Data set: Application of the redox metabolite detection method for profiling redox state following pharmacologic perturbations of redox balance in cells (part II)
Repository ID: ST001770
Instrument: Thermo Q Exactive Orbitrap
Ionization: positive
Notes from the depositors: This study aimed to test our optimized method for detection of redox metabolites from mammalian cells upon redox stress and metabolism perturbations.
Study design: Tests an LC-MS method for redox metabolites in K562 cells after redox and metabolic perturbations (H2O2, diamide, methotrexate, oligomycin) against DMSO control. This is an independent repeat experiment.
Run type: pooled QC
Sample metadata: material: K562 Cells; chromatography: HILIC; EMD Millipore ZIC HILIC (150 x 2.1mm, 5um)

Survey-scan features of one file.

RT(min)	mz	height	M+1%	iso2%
10.06	339.069	1.4e6	11	-
10.06	716.104	7.0e5	28	14
10.10	395.108	3.1e6	9	-
10.10	234.024	9.1e5	6	-
10.13	212.043	4.5e7	4	1
10.13	423.078	6.1e6	8	2
10.13	132.077	4.9e6	3	-
10.13	118.086	2.3e6	-	-
10.13	445.060	1.3e6	11	-
10.13	216.014	1.1e6	5	-
10.13	276.118	8.7e5	12	-
10.13	634.113	8.6e5	-	-
10.17	608.088	4.5e6	19	5
10.17	245.112	8.7e5	8	-
10.17	138.055	6.2e5	-	-
10.17	819.123	6.1e5	25	-
10.20	204.086	2.0e6	7	-
10.24	630.070	8.3e5	19	-
10.39	146.165	1.3e7	8	-
10.39	118.086	2.4e6	-	-
10.39	129.138	1.7e6	6	-
10.39	131.118	9.1e5	5	-
10.39	130.159	8.4e5	-	-
10.39	114.091	7.3e5	7	-
10.39	158.165	6.1e5	-	-
10.42	104.107	4.5e6	-	-
10.42	241.031	7.9e5	6	-
10.53	123.040	5.4e5	-	-
10.61	104.107	1.4e7	6	-
10.71	142.948	7.1e5	-	-
10.71	245.056	5.0e5	-	-
10.75	223.074	4.8e6	7	4
10.79	184.073	2.8e7	5	1
10.79	414.883	7.2e5	12	11
10.79	436.865	5.7e5	13	9
10.79	148.060	5.4e5	-	-
10.82	203.052	2.1e7	7	1
10.82	212.095	1.9e7	8	4
10.82	265.111	4.6e6	12	4
10.82	244.078	2.1e6	8	-
10.82	383.115	2.1e6	13	-
10.82	198.097	8.4e5	7	-
10.82	122.071	8.1e5	7	-
10.82	283.018	6.4e5	6	-
10.86	147.076	5.4e5	-	-
10.97	287.063	1.2e6	8	-
11.00	725.925	7.0e5	23	17
11.08	508.002	8.9e6	11	3
11.08	529.971	4.0e6	24	17
11.08	405.008	3.1e6	10	3
11.08	584.088	1.5e6	16	5
11.08	570.998	1.3e6	28	15
11.08	422.035	1.0e6	13	-
11.08	627.948	9.3e5	28	16
11.08	348.069	7.5e5	10	-
11.08	589.044	5.8e5	18	-
11.11	291.129	2.5e6	10	1
11.22	175.144	9.4e5	8	-
11.33	427.094	2.9e6	16	8
11.33	305.097	2.4e6	12	-
11.33	350.155	1.4e6	15	-
11.33	375.114	9.1e5	15	-
11.33	327.079	8.5e5	12	-
11.33	148.060	6.9e5	-	-
11.33	283.018	6.5e5	-	-
11.37	242.641	1.2e6	25	-
11.44	203.150	3.1e6	9	-
11.70	146.165	4.9e6	-	-
11.81	129.138	6.5e5	9	-
11.84	146.165	5.5e6	7	-
11.84	613.158	1.4e6	23	10
11.84	307.082	6.1e5	28	-
11.99	339.263	9.3e5	-	-
12.10	142.938	5.1e5	-	-
12.17	484.975	1.6e6	10	4
12.17	506.943	1.2e6	24	16
12.17	502.002	9.5e5	11	5
12.21	284.196	6.6e5	18	-
12.24	118.086	2.3e6	-	-
12.24	189.159	2.2e6	9	-
12.39	322.992	6.1e5	-	-
12.50	483.991	5.7e5	12	-
12.53	116.070	2.1e6	6	-
12.53	133.097	1.7e6	5	-
12.53	115.086	6.8e5	6	-
12.64	118.086	2.0e6	-	-
12.79	243.964	1.2e6	8	5
12.79	234.076	8.7e5	10	-
12.86	161.128	1.2e6	8	-
12.90	146.165	8.8e6	-	-
13.01	405.009	4.9e5	12	-
13.15	118.086	1.8e6	-	-
13.44	146.165	8.3e6	-	-
13.44	118.086	2.1e6	-	-
13.44	129.138	1.2e6	-	-
13.59	169.094	6.4e5	-	-
13.63	147.113	7.6e6	6	1
13.63	130.086	3.7e6	6	-
13.63	246.181	5.0e5	13	-
13.66	137.071	8.8e6	-	-
13.66	322.076	1.8e6	13	2
13.66	344.058	6.9e5	13	-
13.74	138.074	6.6e5	-	-
13.99	74.096	3.0e6	-	-
14.14	175.110	8.9e5	-	-
14.14	238.114	5.5e5	-	-
14.17	349.230	4.0e6	13	2
14.17	386.206	2.3e6	-	-
14.17	371.211	2.2e6	12	-
14.17	158.092	1.2e6	6	-
14.17	219.082	8.8e5	-	-
14.17	116.070	5.6e5	-	-
14.17	393.193	4.9e5	-	-
14.21	175.119	1.5e8	6	-
14.21	197.101	2.8e6	-	-
14.21	176.116	2.1e6	-	-
14.21	130.097	8.3e5	-	-
14.24	185.127	7.9e5	-	-
15.12	74.096	3.0e6	-	-
15.16	118.086	2.4e6	-	-
15.67	128.953	5.3e5	-	-
15.81	128.953	5.4e5	-	-
15.96	146.165	7.5e6	-	-
16.07	128.953	5.0e5	-	-
16.29	146.165	6.9e6	-	-
16.47	146.165	7.8e6	-	-
16.69	128.953	5.5e5	-	-
16.91	146.165	6.3e6	-	-
16.91	128.953	5.4e5	-	-
17.56	146.165	7.8e6	-	-
18.22	118.086	2.1e6	-	-
18.29	128.953	1.1e6	-	-
18.40	74.096	3.0e6	-	-
18.59	74.096	2.3e6	-	-
18.62	128.953	2.1e6	-	-
19.02	128.948	5.7e5	-	-
19.06	592.801	8.8e5	7	-
19.06	592.827	8.2e5	12	-
19.06	128.958	6.5e5	-	-
19.06	128.957	6.0e5	-	-
19.06	654.828	5.7e5	-	-
19.06	720.774	4.9e5	-	-
19.09	128.953	9.1e7	1	1
19.09	234.917	2.8e7	3	1
19.09	274.909	2.1e7	2	1
19.09	340.881	1.1e7	4	2
19.09	168.946	9.9e6	1	1
19.09	380.873	6.5e6	4	2
19.09	446.845	5.1e6	5	2
19.09	318.899	3.1e6	4	3
19.09	486.838	2.6e6	5	6
19.09	552.810	2.5e6	7	3
19.09	424.863	2.3e6	6	3
19.09	402.881	2.2e6	6	3
19.09	208.938	2.0e6	-	-
19.09	296.917	1.7e6	-	-
19.09	252.928	1.2e6	-	-
19.09	508.846	1.1e6	-	-
19.09	530.828	1.1e6	7	-
19.09	658.773	1.0e6	9	-
19.09	636.791	9.4e5	-	-
19.09	486.864	9.3e5	-	-
19.09	314.902	9.0e5	-	-
19.09	614.809	8.2e5	-	-
19.09	570.846	8.0e5	10	-
19.09	464.882	7.8e5	7	-
19.09	358.891	6.9e5	-	-
19.09	698.791	6.4e5	-	-
19.09	676.809	6.3e5	-	-
19.13	234.076	1.2e6	-	-
19.13	212.032	7.6e5	6	-
19.13	128.949	6.8e5	-	-
19.56	144.927	1.8e6	-	-
19.56	250.891	7.1e5	-	-
19.56	290.883	6.4e5	-	-
19.60	160.901	1.2e6	-	-
19.64	266.865	5.8e5	-	-
19.67	282.839	5.6e5	-	-
19.78	298.813	8.3e5	-	-
19.89	176.875	8.3e6	1	21
19.89	94.929	1.8e6	-	-
19.89	250.050	1.5e6	7	-
19.89	314.787	1.1e6	-	-
19.89	232.841	5.1e5	-	-
20.11	118.086	1.6e6	-	-
20.18	160.901	1.9e6	1	-
20.29	146.165	7.6e6	-	-
20.33	144.927	9.7e5	-	-
20.77	74.096	2.7e6	-	-
20.91	146.165	7.4e6	-	-
